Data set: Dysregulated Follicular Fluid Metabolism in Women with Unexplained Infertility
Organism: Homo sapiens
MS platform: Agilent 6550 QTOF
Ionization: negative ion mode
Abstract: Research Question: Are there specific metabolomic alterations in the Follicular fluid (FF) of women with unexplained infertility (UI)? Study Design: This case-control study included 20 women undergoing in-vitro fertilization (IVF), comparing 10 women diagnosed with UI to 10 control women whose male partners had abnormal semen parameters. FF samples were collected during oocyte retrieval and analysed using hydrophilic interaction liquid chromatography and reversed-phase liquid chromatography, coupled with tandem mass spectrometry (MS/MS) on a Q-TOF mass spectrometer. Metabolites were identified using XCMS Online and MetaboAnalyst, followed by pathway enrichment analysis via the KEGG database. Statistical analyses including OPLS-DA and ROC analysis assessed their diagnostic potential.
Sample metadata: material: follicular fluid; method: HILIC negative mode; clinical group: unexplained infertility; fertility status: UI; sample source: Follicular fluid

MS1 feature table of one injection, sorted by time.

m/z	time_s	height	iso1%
207.9302	1192	8.2e2	-
246.9257	1192	3.8e2	-
152.9786	1193	7.5e2	-
263.8462	1193	4.6e2	-
176.0423	1193	3.9e2	-
303.0503	1194	1.1e3	-
186.8712	1194	7.4e2	-
155.8696	1194	5.6e2	-
151.9197	1194	4.9e2	-
231.8697	1194	4.7e2	-
215.0563	1194	4.2e2	-
124.8879	1195	6.1e2	-
170.8922	1195	5.1e2	-
246.9998	1195	3.9e2	-
146.9628	1195	3.6e2	-
262.7836	1196	4.9e2	-
112.9048	1196	3.8e2	-
137.0237	1196	3.1e2	-
267.8443	1197	4.5e2	-
163.0039	1197	3.9e2	-
173.8291	1197	3.1e2	-
154.9730	1198	5.5e2	-
305.0493	1198	4.2e2	-
206.9747	1198	4.1e2	-
138.8686	1199	4.0e2	-
207.9273	1200	7.1e2	-
215.8675	1201	8.9e2	-
222.8429	1201	8.8e2	-
187.8724	1201	7.1e2	-
210.9475	1201	6.0e2	-
152.9743	1201	5.2e2	-
165.8406	1204	5.9e2	-
127.0031	1204	4.3e2	-
233.0672	1204	3.1e2	-
208.9350	1204	3.0e2	-
134.9877	1205	4.0e2	-
176.8253	1205	3.7e2	-
168.9483	1206	8.1e2	-
140.9161	1206	4.2e2	-
354.9938	1206	3.8e2	-
256.8214	1206	3.7e2	-
306.9387	1206	3.1e2	-
204.9566	1206	2.9e2	-
612.1479	1208	5.6e2	-
263.8508	1208	4.8e2	-
261.8478	1208	4.6e2	-
230.8479	1208	4.0e2	-
148.9494	1209	6.7e2	-
261.8120	1209	3.4e2	-
229.8731	1210	8.3e2	-
230.9540	1210	8.2e2	-
228.9600	1210	7.5e2	-
317.0966	1210	4.3e2	-
281.8543	1212	4.0e2	-
262.7839	1213	4.2e2	-
143.8861	1215	7.9e2	-
279.8539	1215	7.6e2	-
317.0987	1215	5.7e2	-
267.8455	1216	4.5e2	-
126.8807	1216	3.9e2	-
184.9498	1217	7.6e2	-
354.9931	1217	3.7e2	-
180.9731	1218	1.0e3	-
181.8962	1218	8.2e2	-
176.0436	1218	6.0e2	-
165.8403	1218	4.8e2	-
134.8912	1218	4.4e2	-
256.8239	1218	4.2e2	-
150.8869	1218	4.1e2	-
176.0406	1219	5.3e2	-
248.9741	1219	4.9e2	-
258.8197	1220	3.5e2	-
112.9844	1221	1.1e3	-
156.9548	1221	4.2e2	-
264.7814	1221	3.1e2	-
130.9660	1222	1.1e3	-
135.9014	1222	9.7e2	-
168.9463	1222	7.8e2	-
162.0200	1222	6.7e2	-
217.8630	1222	6.2e2	-
633.0827	1222	5.6e2	-
200.9216	1222	5.1e2	-
156.9251	1223	9.0e2	-
143.8637	1223	5.5e2	-
228.8509	1223	4.8e2	-
217.8510	1224	7.8e2	-
222.8430	1224	6.8e2	-
222.8100	1224	6.6e2	-
110.9076	1224	5.7e2	-
611.0665	1225	4.2e2	-
165.8343	1227	5.5e2	-
246.9286	1227	4.1e2	-
610.0574	1227	2.4e2	-
134.9879	1228	4.0e2	-
111.0075	1228	3.2e2	-
249.0355	1228	2.8e2	-
229.8742	1229	7.6e2	-
132.8853	1229	6.7e2	-
263.8438	1229	3.9e2	-
246.0925	1230	1.0e3	-
